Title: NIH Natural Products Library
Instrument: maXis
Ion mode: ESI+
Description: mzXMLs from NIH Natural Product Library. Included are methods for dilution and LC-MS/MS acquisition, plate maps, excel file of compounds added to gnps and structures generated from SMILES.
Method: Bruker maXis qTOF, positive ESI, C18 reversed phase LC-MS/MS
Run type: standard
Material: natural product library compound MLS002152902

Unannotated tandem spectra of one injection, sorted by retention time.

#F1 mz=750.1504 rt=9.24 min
       M/Z  Abundance
---------------------
  226.9496         14
  653.3113         20
  693.3530         16
  694.3593         20
  695.3144         12
  695.3580         21
  709.3761        100
  710.3779         53
  711.3766         52
  712.3794         21

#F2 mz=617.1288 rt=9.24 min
       M/Z  Abundance
---------------------
  113.8553         30
  164.9522         35
  220.9753         32
  233.0073         34
  240.9604        100
  261.0147         32
  329.1133         42
  409.1441         68
  577.3341         68
  580.3232         32

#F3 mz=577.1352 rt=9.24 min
       M/Z  Abundance
---------------------
   97.1051         56
  186.9498         93
  217.1852         59
  226.9504         83
  240.9588        100
  242.9520         63
  409.1529         57
  409.2139         61
  411.1649         52
  557.6480         58

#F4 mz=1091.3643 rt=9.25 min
       M/Z  Abundance
---------------------
  226.9510         26
  240.9577         15
  242.9524         14
  306.8936         14
  409.1422         34
  411.1465         22
  577.3326        100
  578.3329         36
  579.3306         38
  580.3229         15

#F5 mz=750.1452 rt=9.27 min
       M/Z  Abundance
---------------------
  387.1936         19
  407.1913         16
  537.3901         20
  693.3386         24
  694.3490         18
  695.3588         36
  709.3775        100
  710.3855         66
  711.3802         58
  712.3802         28

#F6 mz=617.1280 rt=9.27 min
       M/Z  Abundance
---------------------
  168.9365         33
  204.9611         34
  240.9574        100
  242.9632         61
  329.1121         27
  405.1937         26
  409.1494         32
  410.1525         29
  577.3184         36
  579.3425         27

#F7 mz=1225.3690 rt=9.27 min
       M/Z  Abundance
---------------------
  226.9471         39
  242.9716         26
  409.1462         52
  577.3323        100
  578.3334         57
  579.3347         64
  580.3287         74
  709.3792         34
  710.3730         34
  712.3505         45

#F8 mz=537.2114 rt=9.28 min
       M/Z  Abundance
---------------------
  146.0131         37
  256.8072         36
  282.1205         42
  329.3217         36
  351.2668         37
  353.3813         36
  357.3470         41
  369.2023        100
  398.1893         43
  444.9361         39

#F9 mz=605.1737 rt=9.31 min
       M/Z  Abundance
---------------------
  112.8911         31
  116.9318         29
  194.9234         26
  312.8325         31
  321.8662         34
  334.8156         33
  536.6388         33
  537.3977        100
  538.4075         42
  603.4219         37

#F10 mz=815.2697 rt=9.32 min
       M/Z  Abundance
---------------------
  101.0952         34
  129.9902         26
  177.0471         35
  458.2754         26
  461.3610         26
  463.7624         26
  537.3352         45
  537.3898        100
  538.3886         55
  600.7394         29

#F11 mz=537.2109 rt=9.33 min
       M/Z  Abundance
---------------------
   95.8736         93
  140.0839         91
  209.0935         77
  220.9412         82
  232.1955         93
  260.1897        100
  379.2614         79
  405.8914         80
  485.9057         84
  513.9515         80

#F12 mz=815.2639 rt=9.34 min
       M/Z  Abundance
---------------------
  108.9673         15
  152.1832         11
  216.9186         11
  376.1245         14
  425.9330         13
  514.7957         13
  537.1651         19
  537.3913        100
  538.3942         47
  539.3925         15

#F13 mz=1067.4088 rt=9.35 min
       M/Z  Abundance
---------------------
  139.9120         15
  158.9648         13
  238.9677         15
  373.9044         17
  443.3969         15
  464.1700         15
  481.3798         15
  553.3648        100
  554.3704         16
  555.3729         26

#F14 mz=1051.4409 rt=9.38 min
       M/Z  Abundance
---------------------
  537.3927        100
  538.3963         34
  539.3924         13

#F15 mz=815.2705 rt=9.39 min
       M/Z  Abundance
---------------------
  282.8925         34
  292.0982         36
  299.2437         40
  331.1224         34
  340.1502         33
  423.0617         40
  471.6991         33
  537.3889        100
  538.3671         39
  539.4267         32

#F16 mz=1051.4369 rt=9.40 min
       M/Z  Abundance
---------------------
  272.1278          7
  389.3348          6
  483.0533          8
  537.3928        100
  538.3992         42
  539.3869         16
  539.4191          8
  836.9023          6
  879.9747          6
  889.3989          6

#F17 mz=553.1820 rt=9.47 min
       M/Z  Abundance
---------------------
  143.9999         75
  245.1106         71
  308.0458         59
  333.9135         93
  370.9274         68
  445.8095         61
  453.9610         70
  455.7990        100
  479.2813         80
  516.8065         74

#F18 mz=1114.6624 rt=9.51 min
       M/Z  Abundance
---------------------
  148.9183         19
  192.0236         21
  194.0352        100
  195.0498         25
  196.0328         68
  202.0171         21
  212.0017         16
  776.1469         19
  787.6782         19
  961.7867         21

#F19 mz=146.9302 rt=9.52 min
       M/Z  Abundance
---------------------
  103.9610        100
  105.9510         28
  131.9583         29
  132.0795         39
  134.9403         39

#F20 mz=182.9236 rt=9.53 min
       M/Z  Abundance
---------------------
   97.9703        100
   98.9625         30
  111.9711         29
  113.9574         32
  118.9444         36
  119.9673         35
  123.8893         33
  125.9424         33
  148.9766         35
  162.9468         38

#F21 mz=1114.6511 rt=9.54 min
       M/Z  Abundance
---------------------
  190.0034         10
  190.9786         10
  194.0350        100
  196.0312         41
  197.0386          9
  202.0200         12
  204.0274          9
  214.0000          9
  430.1617          9
  881.3339          9

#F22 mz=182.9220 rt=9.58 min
       M/Z  Abundance
---------------------
   97.9711        100
  100.9333         43
  101.9476         42
  116.9727         41
  117.9693         52
  118.9441         90
  126.9653         70
  132.0131         55
  140.9521         56
  160.9735         42

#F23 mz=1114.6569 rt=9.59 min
       M/Z  Abundance
---------------------
  121.9606         11
  163.8473         16
  176.0265         11
  192.0163         25
  194.0352        100
  196.0349         55
  790.9881         12
  840.5803         17
  995.9772         11
 1108.8892         11

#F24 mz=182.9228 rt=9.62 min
       M/Z  Abundance
---------------------
   97.9699        100
   97.9898         28
   98.9661         31
   99.9340         25
  102.9609         30
  113.9617         50
  118.9430         33
  128.9509         24
  130.9611         24
  141.9629         35

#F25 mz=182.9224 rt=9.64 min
       M/Z  Abundance
---------------------
   97.9696        100
   97.9937         38
   98.9662         55
  100.9322         32
  112.9525         31
  113.9644         59
  116.9706         59
  130.9679         35
  141.9629         36
  168.9278         31

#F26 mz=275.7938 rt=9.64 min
       M/Z  Abundance
---------------------
   95.0956         43
  143.8663         41
  149.9035         41
  155.9778         41
  168.9313        100
  169.9252         42
  185.9350         45
  198.9342         47
  201.9125         41
  213.9252         48

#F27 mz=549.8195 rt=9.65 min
       M/Z  Abundance
---------------------
  115.9598        100
  117.9613         29
  166.9436         33
  184.9593         26
  329.9795         26
  431.1778         27
  432.9401         31
  433.9414         31
  468.2999         27
  471.9680         28

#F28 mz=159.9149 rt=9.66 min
       M/Z  Abundance
---------------------
   96.9405         53
   97.9726         17
  100.9312         11
  105.9509         55
  113.9651        100
  117.9628         32
  130.9610         38
  132.9018         46
  145.9145         43

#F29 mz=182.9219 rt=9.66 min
       M/Z  Abundance
---------------------
   97.9671        100
   98.9625         25
  100.9393         27
  101.9274         23
  108.9630         29
  114.9645         28
  115.9868         28
  116.9679         23
  118.9421         31
  130.9701         23

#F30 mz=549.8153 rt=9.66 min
       M/Z  Abundance
---------------------
   95.0121         98
   98.9100         92
  135.9686         87
  361.9706        100
  373.2580         98
  373.9081         90
  392.7905         84
  397.1692         84
  441.8893         98
  541.8801         84

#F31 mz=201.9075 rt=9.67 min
       M/Z  Abundance
---------------------
  112.9694         52
  113.9637         80
  114.9858         41
  115.9874         45
  127.0481         49
  128.9508        100
  131.9742         77
  141.9675         48
  148.9789         49
  183.9482         38

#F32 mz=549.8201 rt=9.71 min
       M/Z  Abundance
---------------------
  115.9602        100
  319.9197         23
  360.9150         23
  361.9593         22
  393.8800         27
  412.7606         22
  436.7832         31
  445.5030         24
  469.7609         24
  476.2668         26

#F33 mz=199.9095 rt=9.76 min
       M/Z  Abundance
---------------------
  106.9970        100
  113.9627         40
  115.9225         40
  115.9825         48
  117.9347         39
  120.9516         36
  144.9281         47
  156.9678         81
  174.9849         37
  193.9106         47

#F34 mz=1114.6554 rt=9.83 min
       M/Z  Abundance
---------------------
  175.9896         14
  194.0359        100
  195.0419         15
  196.0343         36
  197.0281         17
  626.6730         12
  779.7885         17
  810.7009         15
  880.6959         11
 1046.9886         13

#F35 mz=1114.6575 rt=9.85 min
       M/Z  Abundance
---------------------
  152.8936         22
  194.0305        100
  195.0376         23
  196.0331         66
  214.0030         25
  455.8548         23
  660.8622         24
  898.5878         25
  926.1324         22
  966.5760         29

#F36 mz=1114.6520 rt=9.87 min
       M/Z  Abundance
---------------------
  131.0294         20
  158.9574         18
  178.0233         24
  193.9828         19
  194.0359        100
  196.0316         77
  197.0373         19
  198.1043         21
  226.9545         19
  884.6402         20

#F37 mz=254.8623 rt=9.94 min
       M/Z  Abundance
---------------------
   96.9385         30
  101.9503        100
  112.9504         30
  133.9248         34
  151.9107         31
  168.9329         29
  180.9187         30
  183.9044         31
  193.9106         32
  234.9452         31
